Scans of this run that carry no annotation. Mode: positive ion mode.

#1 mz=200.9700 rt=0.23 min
200.9729[22];191.9895[8];190.9887[100];172.9781[10];162.9938[27];153.0095[12];134.9988[26];84.9598[12]

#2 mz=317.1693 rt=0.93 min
317.1703[100];234.0811[6];229.9867[9];217.1321[7];204.1105[67];136.0484[59]

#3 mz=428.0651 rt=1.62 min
328.9265[7];321.7885[6];316.7342[7];282.0284[100];264.0169[62];256.0510[6];248.7531[6];238.0391[11];221.2449[6];58.9874[6]

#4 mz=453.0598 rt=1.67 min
453.0604[27];282.0282[100];264.0178[100];256.0497[9];246.0077[7];238.0388[17];220.0282[6]

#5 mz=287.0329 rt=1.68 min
282.0277[97];280.2032[8];265.0224[8];264.0177[100];256.0496[10];238.0385[32];232.2234[8];220.0278[9];210.0436[10];138.8770[7];
114.1507[7];78.0175[7]

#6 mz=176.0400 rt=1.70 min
153.0258[38];146.0601[33];142.0198[100];119.0202[9];91.9110[9];56.9652[32]

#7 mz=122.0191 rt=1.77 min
122.0192[100];116.9662[11];104.0082[2];99.0032[2];97.0076[29];95.0492[2];94.0652[1];80.9451[2];78.9973[2];72.9375[4];
67.0547[1];62.9294[3];60.9868[2];53.0390[1]

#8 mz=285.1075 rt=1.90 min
197.1277[22];194.4478[6];181.4024[7];172.2327[6];134.0965[100];131.2380[5];125.4768[6];122.2743[6];84.0812[13];76.1185[6];
63.8152[5];61.6216[5]

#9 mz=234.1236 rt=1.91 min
234.1241[100];174.1494[49];156.1385[25]

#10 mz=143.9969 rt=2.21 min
122.0192[61];121.9660[13];120.0234[26];102.9703[21];97.0075[4];84.9598[100]

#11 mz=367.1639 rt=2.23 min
350.1347[41];349.1358[7];281.1497[100];264.0888[5];251.7413[5];147.0909[20];84.0806[6]

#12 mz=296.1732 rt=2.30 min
182.1288[100];114.0664[40];100.0069[9];57.8900[7]

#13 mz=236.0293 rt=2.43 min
236.0297[72];159.0840[14];158.0808[78];149.0747[100];102.0376[20];98.0702[11];87.0442[11]

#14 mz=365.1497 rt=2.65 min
365.1482[8];348.1230[5];347.1394[4];291.0645[9];265.0859[100];146.0363[12];145.0286[9];120.0571[41];119.0491[51];91.0544[14]

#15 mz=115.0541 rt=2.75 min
115.0543[100];92.9481[6];91.9483[5];90.9478[13];74.9377[17];73.9378[20];72.9374[39];70.0654[63];56.9652[6]

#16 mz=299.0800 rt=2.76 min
281.0778[41];257.0786[20];253.0861[17];239.0576[100];211.0753[18];207.0801[15];189.0548[47];177.0549[19];123.0442[13];94.1095[8]

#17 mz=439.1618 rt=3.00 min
439.1640[69];419.8885[6];350.8484[6];323.0909[12];293.2062[12];292.2019[59];275.1754[12];256.0603[10];249.3023[8];221.1291[9];
220.7953[6];205.1043[26];204.1021[71];201.0558[10];196.0921[6];148.0474[7];147.0439[100];90.9985[6];72.0810[30]

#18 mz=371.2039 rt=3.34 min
371.2037[100];362.8288[8];353.1901[12];321.2314[8];207.0826[7];54.9036[5]

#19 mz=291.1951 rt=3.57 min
291.1934[100];273.1844[30];175.1145[7];166.0863[9];161.0965[12];159.1186[7];153.1913[8];149.0962[25];147.0804[10];145.1014[10];
135.1166[7];135.0805[15];125.9366[6];123.0801[7];119.0859[6];107.0490[7];105.0697[7];95.0853[8];81.0702[16];79.0546[14];
69.0702[7];67.0547[6]

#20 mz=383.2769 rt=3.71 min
383.2768[100];312.3024[4];301.1552[29];242.2794[4]

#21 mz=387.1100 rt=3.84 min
387.1064[26];369.2424[7];274.0526[11];273.8212[6];263.0553[7];228.0480[100];207.0286[10];179.0334[7];150.0670[7];149.0599[6];
131.0492[8];104.9903[4];91.9113[9]

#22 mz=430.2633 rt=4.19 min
430.2646[100];206.0891[3];135.0796[2];85.0284[4];71.0855[2]

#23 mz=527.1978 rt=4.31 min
527.2013[38];509.1908[6];447.2409[55];429.2325[64];411.2224[100];393.2115[38];385.2154[7];331.0818[24];221.8679[8];206.1098[6];
204.0879[6];180.2057[6]

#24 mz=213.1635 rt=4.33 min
213.1637[100];171.1170[13];157.1008[9];143.0855[12];107.0853[7];101.0277[6];95.0852[7];93.0701[7];88.0759[13];70.0654[7]

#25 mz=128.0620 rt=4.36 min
128.0622[100];112.8776[4];88.9686[4];82.0656[6];55.9349[9]

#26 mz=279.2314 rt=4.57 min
279.2336[51];251.9161[6];187.8229[5];173.1319[9];159.1173[7];157.9560[6];149.1322[7];145.1017[8];137.1324[13];135.1172[9];
133.1010[7];121.1012[24];109.1014[39];107.0856[13];95.0856[88];93.0701[22];91.9120[7];91.0542[10];85.1014[14];83.0856[10];
81.0701[100];74.9633[5];69.0702[11];67.0547[71]

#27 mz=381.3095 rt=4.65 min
381.3084[100];161.1325[6];84.0410[5];81.0703[5];52.9564[4]

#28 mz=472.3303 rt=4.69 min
472.3296[12];432.2813[10];431.2770[100];85.0286[15]

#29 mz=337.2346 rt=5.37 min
337.2353[100];334.8204[3];317.2677[3];269.7183[3];218.8270[3];108.9308[3]

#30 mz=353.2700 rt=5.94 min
353.2675[100];261.2216[11];247.8471[7];163.1487[9];130.8940[7];107.0855[6];95.0859[10];93.0700[8];81.0703[9];70.9296[5];
67.0548[10]

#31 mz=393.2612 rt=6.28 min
393.2618[100];264.8928[8];113.1321[6];95.0856[10];71.9171[6];58.0429[6];53.9646[6]

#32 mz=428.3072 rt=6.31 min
428.3065[100];268.7678[6];188.9553[6];180.9928[5];165.9584[5];115.0368[59];112.1415[6]

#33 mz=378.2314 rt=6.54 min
355.2166[69];337.2046[100];319.1947[54];316.9934[7];307.3030[8];163.0755[8];152.1326[6];64.9128[5]

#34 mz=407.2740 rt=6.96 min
407.2778[100];402.9865[8];351.2484[7];260.0403[8];201.1628[8];160.9370[7];151.0756[46];61.0461[5]

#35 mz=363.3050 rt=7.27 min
363.3058[100];290.2468[7];281.2269[8];227.1779[8];201.1635[13];109.1009[9];95.0855[10];91.9118[6];81.0700[11]

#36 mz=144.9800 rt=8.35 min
121.9662[100];103.9556[15];62.9295[19]

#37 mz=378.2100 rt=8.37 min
355.1928[87];337.1822[100];336.1710[6];335.1664[52];333.1519[7];310.9822[6];310.9453[7];207.8015[6];147.8945[6]

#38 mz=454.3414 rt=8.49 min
454.3418[100];351.7840[2];305.2813[13];250.1119[2];235.9045[2];172.0493[17]

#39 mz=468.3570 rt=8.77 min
468.3582[100];416.9268[5];270.3328[5];186.0653[10];151.8126[4];108.9293[5];93.9150[4];83.0153[4];53.0484[4]

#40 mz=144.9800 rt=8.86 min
121.9661[100];103.9555[14];62.9295[20]

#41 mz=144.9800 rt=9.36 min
121.9662[100];103.9555[14];62.9295[20]

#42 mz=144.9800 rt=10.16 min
121.9661[100];103.9557[16];62.9296[17]

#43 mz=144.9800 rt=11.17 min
121.9661[100];103.9555[15];62.9294[17]

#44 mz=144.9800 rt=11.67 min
121.9661[100];103.9556[12];62.9295[21]

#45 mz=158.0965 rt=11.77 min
158.0967[100];135.9819[17];135.0554[4];121.9664[11];117.9598[11];102.0916[5];90.9766[17];62.9295[5]

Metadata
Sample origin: Mus musculus
Acquired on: Q Exactive
Study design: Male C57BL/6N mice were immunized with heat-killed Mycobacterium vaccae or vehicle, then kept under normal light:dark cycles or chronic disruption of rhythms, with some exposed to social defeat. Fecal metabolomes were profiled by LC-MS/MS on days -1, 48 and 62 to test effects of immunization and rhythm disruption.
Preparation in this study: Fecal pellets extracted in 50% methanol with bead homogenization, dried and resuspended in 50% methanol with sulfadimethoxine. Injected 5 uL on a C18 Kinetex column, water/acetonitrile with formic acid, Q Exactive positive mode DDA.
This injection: social defeat: SHC; material: feces; time: day 62; strain: C57BL/6N; latitude and longitude as deposited: 40.10 N, 107.25 W; setting: normal light:dark cycle; treatment: heat-killed Mycobacterium vaccae immunization (vs vehicle); method: C18 reverse phase, positive mode, Q Exactive
Study: ONR Primary - Stool
